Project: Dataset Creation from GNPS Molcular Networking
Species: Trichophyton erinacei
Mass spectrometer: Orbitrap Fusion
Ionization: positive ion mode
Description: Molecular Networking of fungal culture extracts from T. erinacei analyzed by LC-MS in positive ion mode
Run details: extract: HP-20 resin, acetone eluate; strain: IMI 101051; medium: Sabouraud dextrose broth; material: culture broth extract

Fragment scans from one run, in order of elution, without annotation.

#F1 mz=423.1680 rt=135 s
387.1421 [100.00]
405.1771 [51.66]
357.1181 [28.83]
406.1730 [24.72]
404.1671 [14.88]
388.1051 [13.57]
279.1290 [9.77]
250.0880 [6.66]
369.1450 [5.68]
375.1171 [5.22]
395.1761 [4.87]
380.1031 [4.51]
379.1151 [4.23]
378.2021 [4.10]
377.0670 [4.10]
358.1261 [3.82]
376.0681 [3.82]
291.8401 [3.73]
396.2471 [2.72]
195.0840 [2.71]
407.0431 [2.60]
286.1891 [2.53]
229.0591 [2.40]
386.0070 [2.28]
252.1070 [2.16]
309.0301 [2.15]
394.1990 [2.05]
349.0550 [1.84]

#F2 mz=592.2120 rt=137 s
250.1731 [100.00]
574.1810 [84.08]
575.2391 [48.14]
573.1130 [31.93]
495.1970 [23.96]
222.1361 [19.54]
564.1901 [17.66]
557.1100 [16.11]
556.2170 [14.70]
343.0791 [13.83]
478.1801 [12.79]
496.1710 [12.45]
251.0561 [12.39]
555.1960 [11.89]
535.2271 [11.13]
477.1320 [9.28]
526.1990 [9.27]
382.1320 [8.92]
429.1371 [8.32]
565.2081 [7.97]
438.0980 [7.62]
480.2971 [7.59]
307.9801 [7.20]
576.1411 [7.18]
544.0551 [6.99]
420.2861 [6.93]
286.1790 [6.82]
547.0690 [6.60]

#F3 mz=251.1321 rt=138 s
234.1021 [100.00]
222.0961 [48.56]
223.1530 [38.45]
182.1041 [22.31]
206.0851 [19.64]
195.0771 [15.32]
224.1641 [14.50]
232.1101 [11.69]
235.1230 [11.52]
233.0611 [10.79]
204.1411 [10.25]
205.0840 [8.97]
221.0900 [8.92]
115.1081 [8.36]
137.1111 [6.87]
183.0031 [5.76]
206.9761 [5.52]
178.0010 [5.38]
208.0170 [5.13]
192.0510 [4.62]
190.1500 [4.53]
125.0951 [4.36]
193.0411 [4.33]
126.0521 [3.88]
188.0251 [3.83]
139.0631 [3.81]
152.0301 [3.66]
209.0091 [3.29]

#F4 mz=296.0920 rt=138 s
278.0760 [100.00]
181.0791 [48.36]
248.0341 [43.68]
267.0821 [42.80]
268.1351 [36.74]
249.9831 [31.64]
277.1411 [30.42]
152.0551 [26.00]
237.1191 [21.14]
278.9800 [20.07]
236.0301 [18.99]
249.0801 [16.65]
260.0640 [14.81]
234.0771 [14.31]
251.0091 [12.73]
266.1841 [11.76]
206.0261 [10.99]
253.9600 [10.72]
251.9970 [9.94]
230.0390 [8.99]
144.1251 [8.48]
200.2581 [7.96]
136.1131 [7.39]
153.0400 [7.24]
221.0390 [6.99]
143.0320 [6.87]
265.2341 [5.57]
213.0621 [5.31]

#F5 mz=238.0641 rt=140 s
192.0471 [100.00]
109.0721 [48.95]
164.0461 [28.52]
210.0511 [21.83]
97.0041 [19.13]
130.0380 [10.33]
142.0710 [9.65]
192.9520 [9.45]
153.9921 [5.69]
220.1110 [5.42]
84.0350 [5.32]
211.0071 [4.62]
81.0440 [3.53]
221.0381 [2.38]
109.9910 [2.27]
194.1421 [2.19]
174.1511 [2.16]
182.1990 [1.79]
182.9790 [1.51]
139.0700 [1.50]
170.1320 [1.11]
150.0411 [1.06]

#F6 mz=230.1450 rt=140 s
212.1320 [100.00]
170.1181 [30.20]
152.0831 [18.42]
174.1751 [16.47]
188.0251 [13.83]
194.2411 [13.38]
202.0581 [12.95]
176.2101 [10.47]
140.0540 [9.88]
124.0961 [9.59]
161.9950 [9.22]
213.0980 [8.46]
127.0410 [8.26]
107.0741 [7.92]
99.0030 [7.69]
88.0280 [7.61]
97.0450 [7.35]
148.1021 [7.34]
144.1220 [6.60]
184.1571 [6.26]
153.0340 [6.16]
203.1031 [6.05]
129.1491 [6.02]
144.9640 [5.45]
170.9930 [5.00]
175.0750 [4.77]
186.0991 [4.66]
146.0590 [4.30]

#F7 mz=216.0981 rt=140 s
170.0711 [100.00]
97.0620 [81.35]
168.0491 [69.87]
198.0650 [67.43]
188.1141 [65.28]
143.0761 [59.38]
187.0741 [49.56]
189.0820 [44.17]
140.1291 [30.03]
199.0241 [25.02]
173.1031 [21.02]
168.9991 [19.52]
197.1801 [19.03]
160.0230 [17.11]
171.0320 [16.59]
174.1011 [15.42]
172.1000 [12.76]
186.1081 [12.36]
144.0891 [10.92]
84.0080 [10.50]
200.0151 [9.80]
185.0630 [9.09]
122.0991 [9.09]
142.0371 [8.45]
158.9870 [7.97]
156.0530 [7.90]
158.0190 [7.72]
152.1021 [7.59]

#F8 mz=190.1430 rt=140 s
162.0501 [100.00]
163.0351 [26.83]
172.0840 [20.32]
147.1051 [11.77]
161.1141 [10.77]
144.0930 [10.42]
148.0751 [8.08]
146.0190 [7.86]
120.0830 [6.10]
145.1881 [5.51]
134.1511 [5.46]
172.9531 [4.60]
135.1371 [3.30]
121.0790 [2.91]
163.9261 [2.91]
130.9031 [2.81]
160.0650 [2.68]
128.9430 [2.38]
117.9510 [2.33]
174.1740 [2.00]
105.9150 [1.70]
84.0890 [1.45]
149.1630 [1.45]
93.9960 [1.29]
132.0510 [1.19]
158.1031 [1.18]
97.8720 [1.18]
153.8030 [1.13]

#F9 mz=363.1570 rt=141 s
345.1580 [100.00]
297.1641 [67.43]
346.0771 [26.29]
344.0970 [24.74]
195.0381 [17.85]
315.1660 [16.24]
327.1641 [11.64]
335.1681 [11.55]
219.1560 [8.31]
334.0890 [6.92]
318.0511 [6.77]
298.0240 [5.92]
292.0730 [5.80]
296.1421 [5.52]
328.0390 [5.32]
288.0621 [5.04]
274.0450 [4.95]
238.2101 [4.71]
316.1190 [4.68]
320.0031 [4.60]
332.0491 [4.54]
237.0141 [4.38]
347.0821 [4.38]
196.1751 [4.31]
326.1750 [4.14]
314.1031 [3.99]
317.1471 [3.91]
236.0241 [3.61]

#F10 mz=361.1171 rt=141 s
343.1421 [100.00]
344.0781 [58.01]
295.1880 [36.52]
195.1621 [16.27]
334.1700 [15.76]
314.0721 [14.77]
316.1641 [11.86]
217.0571 [11.66]
326.1041 [10.84]
236.0391 [9.44]
333.0690 [8.44]
302.0991 [6.87]
331.1070 [6.60]
345.1120 [6.32]
318.0831 [5.68]
199.0361 [5.58]
264.9581 [5.36]
314.9831 [5.13]
288.1931 [5.06]
200.0430 [4.79]
325.0800 [4.52]
241.0341 [4.39]
313.0710 [4.32]
279.0530 [3.87]
262.0430 [3.81]
287.0461 [3.65]
319.9971 [3.64]
304.1630 [3.30]

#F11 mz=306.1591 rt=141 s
195.1311 [100.00]
289.1551 [28.54]
196.0931 [18.87]
261.1420 [12.56]
290.1941 [7.00]
277.1340 [6.15]
262.1951 [5.43]
164.0001 [4.81]
193.1570 [3.87]
278.0701 [3.66]
194.1621 [2.65]
98.1370 [1.76]
192.0420 [1.72]
220.1810 [1.53]
237.1951 [1.49]
167.1841 [1.44]
208.0700 [1.36]
238.0370 [1.34]
214.0741 [1.20]
287.0870 [1.12]

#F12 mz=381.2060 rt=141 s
363.1121 [100.00]
307.1360 [79.93]
364.1440 [48.78]
315.0961 [45.14]
345.1270 [41.16]
196.1491 [38.72]
195.2101 [32.37]
306.0930 [24.72]
321.1880 [21.08]
308.0930 [20.96]
291.1571 [20.87]
346.1581 [17.79]
354.1071 [14.22]
351.2121 [13.65]
290.1700 [11.83]
333.1840 [11.53]
237.0480 [11.42]
334.1121 [11.36]
353.0670 [10.41]
335.1370 [8.75]
365.2431 [8.24]
197.0900 [7.94]
322.1350 [7.92]
337.1950 [7.68]
256.1731 [7.65]
238.1151 [7.21]
277.0951 [6.87]
309.1831 [6.52]

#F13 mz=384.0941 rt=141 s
365.1560 [100.00]
366.1050 [49.19]
317.0611 [22.46]
239.1031 [11.57]
367.1031 [9.05]
347.1250 [8.33]
318.0620 [8.04]
271.1071 [5.49]
337.1111 [5.36]
335.0930 [5.05]
240.0461 [4.81]
339.0800 [4.52]
355.2121 [4.50]
348.1611 [4.48]
356.0781 [4.45]
336.1020 [3.63]
341.1230 [3.31]
340.1131 [3.26]
338.2971 [3.26]
306.0431 [2.78]
292.9870 [2.45]
250.0720 [2.23]
264.1611 [2.19]
252.1140 [1.92]
364.3061 [1.92]
309.0840 [1.86]
282.0890 [1.70]
308.1731 [1.66]

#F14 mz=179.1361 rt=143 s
82.0381 [100.00]
134.1081 [60.69]
150.1601 [26.12]
151.0040 [20.58]
119.9401 [10.39]
160.0330 [9.84]
105.1090 [9.80]
115.0830 [7.65]
110.0471 [4.45]

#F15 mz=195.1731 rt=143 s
167.1641 [100.00]
166.2041 [51.42]
125.1191 [25.34]
98.0791 [17.18]
70.0671 [11.73]
97.0551 [9.27]
168.0911 [8.90]
177.1010 [2.80]
176.1361 [2.04]
138.0771 [1.52]
149.0760 [1.36]
126.1080 [1.25]
164.0641 [1.21]

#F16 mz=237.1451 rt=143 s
194.1530 [100.00]
195.0640 [24.66]
209.1241 [15.50]
220.0751 [5.08]
218.0271 [4.11]
219.0381 [3.27]
140.1131 [3.13]
112.0701 [2.96]
162.0751 [2.75]
208.1381 [2.62]
190.1130 [2.61]
210.1431 [2.51]
166.1231 [2.46]
176.0500 [1.91]
188.0160 [1.43]
196.0031 [1.32]
192.1521 [1.29]

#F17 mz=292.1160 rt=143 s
244.0831 [100.00]
246.0970 [61.91]
97.0181 [21.09]
274.0941 [18.84]
216.0691 [17.08]
198.0831 [16.81]
142.9901 [15.44]
245.0711 [12.81]
264.0721 [9.33]
228.1361 [8.59]
247.1030 [6.90]
227.1361 [6.54]
226.1911 [6.11]
273.0721 [5.49]
210.1151 [5.44]
262.0720 [4.89]
120.1041 [4.64]
202.1460 [4.50]
112.0490 [4.15]
263.0531 [3.95]
166.0631 [3.77]
199.0871 [3.61]
209.0961 [3.41]
275.1431 [3.30]
256.1301 [3.28]
249.0301 [3.18]
156.1341 [3.17]
176.0670 [2.77]

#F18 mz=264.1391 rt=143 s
144.1021 [100.00]
246.0970 [96.58]
132.1071 [87.99]
120.0991 [80.86]
247.0801 [51.32]
186.0821 [50.88]
155.9751 [34.06]
168.1351 [27.83]
134.0591 [26.76]
174.0620 [22.95]
204.0660 [22.14]
182.0290 [17.79]
210.0751 [17.69]
228.1630 [17.49]
162.0770 [16.03]
132.9861 [16.00]
245.2271 [14.11]
217.0831 [13.65]
216.1671 [12.29]
199.0721 [12.11]
192.0900 [11.77]
105.0950 [11.10]
150.1320 [10.36]
130.0970 [10.27]
218.1080 [9.67]
163.9850 [9.63]
228.9751 [9.38]
91.0880 [7.46]

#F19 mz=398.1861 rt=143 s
350.1550 [100.00]
380.1430 [28.52]
362.1400 [12.54]
351.1051 [8.34]
287.1291 [4.64]
381.0981 [2.78]
349.3210 [2.71]
379.3061 [2.48]
282.1121 [1.97]
259.1870 [1.82]
277.1551 [1.67]
295.1861 [1.61]
323.1261 [1.60]
305.1131 [1.38]
253.0880 [1.31]
363.1611 [1.29]
231.1690 [1.15]
283.0120 [1.11]
334.1960 [1.00]

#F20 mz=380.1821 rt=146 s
306.1441 [100.00]
195.1631 [81.64]
362.1640 [43.87]
344.1590 [40.55]
320.2000 [33.06]
290.1571 [28.91]
307.0930 [23.67]
363.1130 [19.47]
350.1451 [14.51]
345.1800 [10.59]
332.1331 [9.99]
196.0771 [9.28]
291.1041 [8.92]
292.1250 [7.71]
353.1801 [7.33]
238.1071 [6.63]
167.1231 [6.45]
188.1491 [6.39]
321.1620 [6.19]
289.0831 [5.83]
308.1001 [5.56]
222.1630 [5.25]
361.1861 [4.66]
237.1301 [4.57]
333.1030 [3.92]
351.1251 [3.44]
247.1210 [2.83]
256.1251 [2.70]

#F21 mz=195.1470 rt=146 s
167.1531 [100.00]
125.0211 [21.08]
97.9781 [15.99]
168.0481 [11.04]
166.1311 [9.06]
70.0291 [7.78]
97.0691 [2.26]

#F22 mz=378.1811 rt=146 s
360.1631 [100.00]
361.1200 [38.31]
350.0851 [15.23]
313.2261 [13.61]
312.2480 [12.47]
333.0700 [10.24]
372.4040 [10.19]
333.9680 [9.16]
211.0350 [8.51]
349.1390 [8.28]
195.1050 [7.95]
264.2220 [6.94]
306.0811 [6.68]
351.0741 [6.58]
289.9481 [6.16]
263.1920 [5.97]
347.1841 [5.88]
330.1521 [5.75]
331.0901 [5.33]
342.0161 [5.29]
362.0161 [5.15]
311.1591 [4.86]
342.9701 [4.77]
316.0410 [4.73]
281.0370 [4.14]
347.9450 [4.13]
234.1090 [3.76]
309.0050 [3.72]

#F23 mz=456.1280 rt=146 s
286.0921 [100.00]
287.0630 [16.59]
189.1441 [10.77]
268.0791 [10.23]
171.0220 [7.10]
381.0861 [4.03]
211.1041 [2.86]
182.9990 [2.06]
438.2201 [1.81]
143.0750 [1.67]
343.1010 [1.37]
382.1211 [1.20]

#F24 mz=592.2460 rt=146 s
250.1651 [100.00]
574.2360 [65.87]
495.2151 [31.96]
556.2350 [24.28]
575.1860 [23.58]
222.1560 [23.36]
437.2120 [20.92]
564.2800 [20.81]
382.1891 [20.20]
251.1001 [19.06]
308.1501 [17.72]
343.1681 [16.82]
535.1860 [15.47]
555.1271 [14.29]
573.2291 [13.54]
479.2141 [12.40]
557.1321 [10.71]
286.0820 [9.83]
438.1611 [9.80]
526.1791 [9.67]
494.2801 [9.28]
517.3651 [7.71]
269.0941 [7.54]
565.1390 [7.33]
575.9230 [7.21]
496.2500 [7.19]
337.1360 [6.19]
307.1990 [5.99]

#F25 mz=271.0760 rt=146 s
253.0881 [100.00]
181.1241 [68.70]
217.1161 [53.17]
235.1191 [48.34]
254.0671 [28.61]
252.0471 [20.56]
182.1791 [17.46]
163.0740 [17.26]
189.1231 [17.05]
175.1351 [16.48]
224.9950 [11.63]
193.1631 [11.33]
205.0271 [11.27]
224.1051 [10.13]
243.0190 [9.59]
191.1431 [9.51]
140.1150 [9.47]
209.1671 [9.06]
236.1231 [8.56]
241.0781 [7.98]
244.0251 [7.66]
144.9451 [7.55]
242.0980 [7.31]
180.2001 [6.98]
211.1141 [6.84]
216.1331 [5.94]
226.1231 [5.84]
187.0871 [5.84]

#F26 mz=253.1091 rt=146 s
235.1151 [100.00]
217.0801 [51.76]
236.0581 [28.56]
175.1711 [15.12]
218.0171 [13.27]
163.1221 [8.95]
223.0591 [8.21]
193.0420 [8.07]
180.1391 [7.55]
206.1520 [7.06]
186.9731 [6.32]
225.0270 [5.82]
192.1241 [5.60]
224.0671 [5.36]
181.0401 [4.61]
199.1951 [4.31]
164.0551 [3.67]
176.1030 [3.35]
234.1140 [3.21]
96.9420 [3.19]
205.0311 [2.97]
138.9120 [2.95]
211.9581 [2.94]
211.1291 [2.92]
195.1201 [2.82]
178.1530 [2.75]
150.0630 [2.66]
209.1571 [2.64]

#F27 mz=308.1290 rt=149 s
260.0701 [100.00]
262.1100 [49.32]
214.0780 [24.68]
290.1201 [23.21]
261.0860 [21.78]
232.1321 [16.00]
97.0391 [15.34]
291.1011 [15.17]
184.0391 [14.14]
144.0861 [13.45]
202.0831 [12.90]
165.0171 [12.38]
195.0930 [10.71]
263.0571 [9.41]
289.1261 [8.65]
280.1400 [8.20]
217.0491 [7.62]
242.0770 [7.55]
138.0880 [6.77]
193.0791 [6.65]
136.0741 [6.45]
145.1120 [5.81]
143.0661 [5.80]
166.0771 [5.28]
218.1681 [4.91]
265.0771 [4.90]
147.0151 [4.55]
272.1571 [4.41]

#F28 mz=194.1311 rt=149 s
148.0971 [100.00]
149.0061 [27.32]
166.0380 [10.78]
167.0591 [10.39]
124.0660 [9.89]
176.1020 [6.09]
125.0241 [4.27]
165.0401 [2.84]
151.0041 [2.69]
70.0730 [1.68]
95.9551 [1.51]
120.0310 [1.30]
132.9250 [1.06]

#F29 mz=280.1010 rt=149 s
148.0561 [100.00]
160.1000 [89.26]
262.1360 [58.40]
136.0530 [46.36]
233.2421 [28.27]
202.0951 [22.44]
156.0910 [18.55]
107.0931 [17.87]
209.0371 [17.30]
184.0090 [17.21]
220.2721 [17.14]
121.0970 [16.59]
172.1120 [15.64]
208.1491 [15.00]
244.1410 [13.78]
174.0580 [13.32]
263.0261 [13.21]
252.1090 [12.65]
250.1410 [11.99]
137.0250 [11.83]
190.1660 [11.76]
161.1000 [11.00]
251.1221 [10.33]
146.0471 [9.63]
195.0840 [9.16]
234.1701 [7.72]
203.0680 [7.34]
261.1481 [7.20]

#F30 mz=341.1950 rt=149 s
293.1220 [100.00]
323.1591 [50.88]
196.0741 [32.30]
295.1511 [17.49]
247.1251 [14.33]
294.0930 [11.82]
324.1861 [11.27]
244.1141 [10.46]
305.1510 [9.58]
150.0661 [7.54]
215.1201 [6.96]
167.1481 [6.90]
178.0381 [6.34]
267.1241 [5.47]
297.0861 [5.46]
292.1911 [4.71]
166.0521 [4.34]
322.2171 [4.09]
213.1131 [4.00]
296.1161 [3.74]
176.1351 [3.69]
306.1761 [3.57]
225.1061 [3.49]
196.9541 [3.30]
313.1951 [2.91]
160.0691 [2.69]
277.1530 [2.65]
148.0681 [2.64]

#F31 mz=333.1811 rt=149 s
315.1271 [100.00]
267.1211 [43.97]
316.0960 [13.21]
189.1161 [8.97]
297.1641 [6.48]
268.0601 [3.37]
317.0771 [2.05]
298.1451 [1.50]
306.1461 [1.43]
120.1020 [1.17]

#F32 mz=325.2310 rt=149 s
308.2021 [100.00]
96.1221 [60.30]
256.1620 [54.88]
309.1591 [52.10]
210.1551 [48.75]
196.1270 [23.01]
116.1100 [20.20]
193.0840 [13.29]
141.0421 [12.82]
281.1720 [10.49]
257.0781 [9.22]
168.1991 [9.02]
240.1441 [8.47]
173.0561 [8.46]
125.0780 [6.99]
182.0481 [6.92]
307.1700 [5.87]
228.0461 [5.80]
212.1811 [5.32]
97.0161 [3.75]
111.0401 [3.70]
211.1911 [3.50]
254.0491 [3.43]
199.1481 [2.99]
182.8911 [2.80]
283.1380 [2.44]
165.0841 [2.25]
179.0651 [1.84]

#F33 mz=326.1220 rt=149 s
308.0890 [100.00]
280.1201 [25.07]
182.1171 [21.91]
298.1041 [17.72]
309.0831 [14.59]
297.1521 [12.78]
307.2401 [11.94]
277.1711 [8.97]
194.0801 [8.26]
165.0831 [6.38]
281.0871 [4.69]
148.0901 [4.20]
279.1501 [4.13]
163.0421 [3.94]
299.0201 [3.92]
295.1281 [3.43]
265.1530 [3.29]
283.1581 [3.16]
136.0741 [2.92]
278.1551 [2.49]
164.0651 [2.41]
254.1591 [2.07]
266.1750 [1.94]
282.0991 [1.85]
260.0121 [1.83]
183.1071 [1.73]
168.0531 [1.54]
211.1900 [1.49]

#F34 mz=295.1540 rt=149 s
249.1820 [100.00]
150.1231 [96.34]
196.1281 [77.64]
250.1361 [19.02]
138.0461 [10.46]
196.9681 [9.95]
277.0870 [6.43]
248.1210 [4.52]
278.0951 [4.29]
227.0240 [3.75]
131.9930 [3.47]
276.0610 [3.31]
123.0910 [3.11]
267.2461 [3.05]
181.1451 [2.77]
279.0341 [2.46]
268.1601 [1.78]
265.9970 [1.72]
221.1840 [1.68]
139.0560 [1.64]
254.0721 [1.63]
133.0630 [1.47]
202.0620 [1.42]
198.0861 [1.41]
280.9571 [1.34]
126.9860 [1.24]
104.9021 [1.20]
115.8811 [1.15]

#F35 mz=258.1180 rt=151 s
212.1291 [100.00]
210.1261 [91.41]
231.1291 [28.64]
143.0851 [21.96]
97.0861 [20.92]
182.1101 [13.78]
164.0651 [13.34]
203.1051 [9.07]
230.0890 [7.96]
112.0500 [7.71]
184.0541 [7.23]
202.1261 [6.90]
120.0841 [5.05]
211.0461 [4.77]
86.0960 [4.48]
175.1071 [4.38]
154.0491 [4.36]
213.0841 [4.18]
156.0620 [3.99]
194.1021 [3.59]
130.1321 [3.20]
84.0791 [2.88]
168.1711 [2.72]
240.1151 [2.48]
166.0221 [2.29]
81.0600 [2.17]
140.1151 [1.97]
138.0601 [1.76]

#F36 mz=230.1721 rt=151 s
212.1361 [100.00]
98.1151 [90.38]
86.0791 [72.56]
170.0441 [60.64]
152.1241 [40.23]
110.1381 [29.44]
128.1601 [26.61]
194.0961 [20.79]
88.1010 [19.69]
100.0841 [13.13]
113.1000 [12.92]
158.1520 [11.93]
127.0181 [11.52]
174.0111 [11.48]
183.0610 [11.17]
84.1101 [10.88]
153.1091 [10.15]
186.2241 [10.03]
146.1911 [9.57]
140.1001 [8.88]
155.9560 [8.06]
188.0400 [7.68]
212.9721 [6.15]
126.0640 [6.11]
97.1071 [6.10]
201.2411 [5.97]
184.1231 [5.55]
124.1681 [5.26]

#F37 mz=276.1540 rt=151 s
258.1051 [100.00]
248.0951 [33.40]
230.1631 [32.79]
132.0961 [12.73]
259.0231 [8.02]
144.1331 [4.06]
86.1071 [3.97]
249.1211 [1.72]
231.0970 [1.65]
220.1001 [1.59]
88.0201 [1.49]
247.2481 [1.19]

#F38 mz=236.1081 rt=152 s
162.0861 [100.00]
176.0230 [33.25]
200.0121 [24.27]
218.1020 [22.42]
163.0061 [22.14]
146.0471 [21.57]
188.1001 [15.59]
190.0280 [15.47]
171.9080 [13.67]
209.0030 [12.61]
192.0251 [11.42]
164.0940 [9.95]
159.9170 [9.16]
208.1570 [8.61]
206.9710 [7.15]
233.0261 [6.45]
108.0340 [5.25]
144.8650 [5.19]
205.8600 [5.19]
134.0530 [5.19]
138.1410 [3.66]
205.0410 [3.61]
139.0440 [3.33]
174.0700 [2.86]
124.1250 [2.85]
148.0730 [2.67]
204.1571 [2.25]

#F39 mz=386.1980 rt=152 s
320.2151 [100.00]
350.2071 [49.85]
368.1610 [42.72]
321.1940 [17.63]
351.1770 [11.59]
242.2561 [11.07]
369.1360 [7.95]
332.1821 [6.71]
223.1891 [4.67]
367.2141 [2.36]
243.1451 [1.77]
195.1831 [1.53]
333.1821 [1.53]
338.1641 [1.23]
254.0840 [1.01]

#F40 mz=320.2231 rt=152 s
225.1481 [100.00]
197.1511 [14.93]
303.1981 [12.41]
226.1631 [11.83]
207.1221 [6.84]
235.1720 [5.68]
141.1060 [5.02]
195.1221 [4.84]
169.2001 [4.25]
162.1070 [3.09]
223.1340 [2.58]
304.0670 [2.30]
113.0661 [2.10]
112.0700 [1.98]
302.2110 [1.97]
261.1251 [1.93]
180.1341 [1.92]
252.2491 [1.84]
179.1640 [1.72]
198.2410 [1.68]
191.2130 [1.52]
150.1721 [1.50]
208.1620 [1.46]
275.3351 [1.43]
236.0190 [1.39]
190.0730 [1.15]
96.0860 [1.14]
193.0271 [1.03]

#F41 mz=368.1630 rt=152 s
350.1660 [100.00]
320.2151 [78.71]
223.1211 [29.00]
332.2310 [26.37]
351.1601 [11.05]
195.2441 [7.84]
321.0851 [5.22]
284.2210 [4.89]
224.0321 [4.09]
333.2421 [3.90]
225.0311 [3.49]
341.1880 [3.32]
268.1910 [2.20]
243.2591 [2.02]
253.0441 [1.76]
321.9671 [1.72]
319.1011 [1.39]
242.0980 [1.26]
120.0241 [1.23]
339.1910 [1.21]
325.0590 [1.20]
285.0630 [1.04]

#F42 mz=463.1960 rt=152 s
406.2031 [100.00]
435.1710 [63.23]
407.1740 [39.14]
436.2211 [16.65]
378.2010 [8.34]
238.0940 [8.23]
226.1401 [7.09]
408.0821 [6.63]
220.0870 [4.72]
210.1531 [4.15]
445.2251 [2.78]
379.2001 [2.77]
163.0390 [2.22]
419.2121 [2.10]
366.0770 [2.07]
335.1840 [1.87]
169.1601 [1.44]
238.9441 [1.36]
391.4631 [1.13]
388.1511 [1.13]
200.1290 [1.11]

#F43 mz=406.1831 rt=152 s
378.1581 [100.00]
379.1131 [21.48]
335.2281 [16.83]
238.1130 [5.95]
377.1571 [4.10]
336.0530 [1.45]
210.0030 [1.41]
388.1330 [1.02]

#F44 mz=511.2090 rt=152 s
343.1761 [100.00]
286.1461 [69.53]
424.1071 [59.77]
323.1731 [51.86]
189.1490 [43.63]
493.1941 [23.85]
344.1251 [20.00]
436.1900 [13.13]
287.0271 [11.93]
295.1290 [7.62]
268.0551 [7.21]
155.1021 [6.41]
450.2310 [6.12]
494.1891 [5.42]
425.1190 [4.82]
344.9130 [4.77]
341.1481 [4.10]
211.0930 [3.23]
415.2760 [3.23]
414.0080 [2.75]
475.0510 [2.71]
153.1760 [2.04]
425.8810 [1.95]
395.9940 [1.74]
170.9280 [1.66]

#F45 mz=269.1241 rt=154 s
251.1321 [100.00]
155.0661 [51.76]
127.1471 [21.52]
252.0361 [9.99]
212.2141 [8.18]
172.2091 [3.80]
182.0001 [2.80]
97.0160 [1.68]
116.0280 [1.47]

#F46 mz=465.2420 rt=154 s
269.1360 [100.00]
212.0981 [74.02]
430.1880 [18.35]
448.1601 [15.32]
251.0410 [13.24]
352.2061 [13.07]
212.9510 [12.14]
380.1460 [10.76]
447.2080 [10.34]
270.1870 [8.78]
351.1461 [8.42]
449.0020 [7.10]
155.0240 [6.71]
223.1601 [3.70]
254.1411 [3.50]
220.0130 [3.21]
323.1341 [3.13]
315.9860 [3.01]
252.2190 [2.94]
429.0140 [2.81]
368.2580 [2.73]
353.0660 [2.45]
420.2420 [2.42]
363.0960 [1.88]
430.8490 [1.78]
412.1470 [1.72]
335.0940 [1.70]
333.2610 [1.66]

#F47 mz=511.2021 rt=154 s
447.2140 [100.00]
492.1711 [94.34]
493.1731 [86.82]
494.2941 [75.49]
396.2090 [44.14]
475.0621 [37.18]
474.0811 [32.30]
448.2921 [25.20]
430.2791 [23.17]
502.3721 [22.17]
286.1711 [19.24]
476.1490 [17.41]
437.1620 [16.98]
367.4510 [16.88]
501.3251 [15.23]
463.4211 [14.99]
392.0911 [13.65]
445.1810 [12.26]
380.0230 [12.11]
472.3671 [11.83]
397.0960 [11.79]
503.1381 [11.18]
212.2211 [11.09]
482.4030 [9.08]
410.9490 [8.99]
421.0780 [8.12]
481.1941 [7.79]
297.3441 [7.54]

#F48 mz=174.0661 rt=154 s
147.1461 [100.00]
146.0750 [44.90]
132.1261 [28.74]
107.1471 [27.42]
156.0320 [14.54]
144.0651 [9.83]
81.0680 [9.78]
144.9601 [9.47]
158.0030 [9.19]
147.9270 [8.84]
79.9551 [8.12]
131.0280 [8.04]
128.9861 [6.21]
169.8271 [5.21]
159.1430 [4.81]
119.0720 [4.81]
132.9551 [4.21]
129.8720 [3.32]
97.9880 [3.04]
100.0460 [2.62]
125.9111 [2.59]
163.9510 [2.26]
116.9340 [2.14]
83.9710 [2.01]
133.9570 [1.72]

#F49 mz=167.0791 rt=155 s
149.0471 [100.00]
139.0810 [94.78]
125.0121 [39.99]
148.0861 [32.08]
138.1051 [27.05]
121.1000 [16.10]
68.0591 [13.35]
122.1210 [11.85]
149.9450 [9.27]
124.0270 [8.96]
70.0030 [7.10]
111.1260 [7.05]
107.0531 [6.69]
131.1181 [6.68]
126.1230 [6.16]
122.9700 [5.92]
137.0931 [5.20]
119.0001 [4.64]
120.1241 [4.54]
140.0130 [3.93]
71.0810 [3.29]
114.0400 [2.73]
95.0860 [2.30]
97.0891 [2.16]
96.0480 [1.90]
136.1020 [1.70]
69.0220 [1.21]
72.0271 [1.17]

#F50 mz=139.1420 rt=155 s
111.0801 [100.00]
70.0061 [28.39]
112.0311 [10.47]
94.0631 [6.04]
67.9910 [3.59]
109.9660 [2.51]
122.1461 [1.88]
121.1450 [1.61]
68.9370 [1.56]
85.0821 [1.56]
71.0700 [1.49]
95.0940 [1.42]
82.0020 [1.24]
97.9440 [1.12]

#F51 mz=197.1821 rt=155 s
152.1651 [100.00]
86.0501 [80.42]
112.0891 [47.14]
84.0741 [25.44]
180.0751 [16.31]
84.9891 [16.30]
153.1791 [13.57]
169.1001 [9.12]
141.0981 [9.01]
67.9661 [6.36]
179.1451 [6.24]
96.1230 [5.71]
175.8401 [5.46]
113.0461 [4.60]
129.0510 [4.39]
110.0981 [2.41]
68.9990 [2.38]
181.1150 [2.12]
151.0780 [1.95]
86.9690 [1.72]
69.9810 [1.47]
124.0700 [1.26]
155.0670 [1.26]
138.1581 [1.17]
139.0070 [1.09]
142.1280 [1.02]
178.0741 [1.01]
163.1080 [1.00]
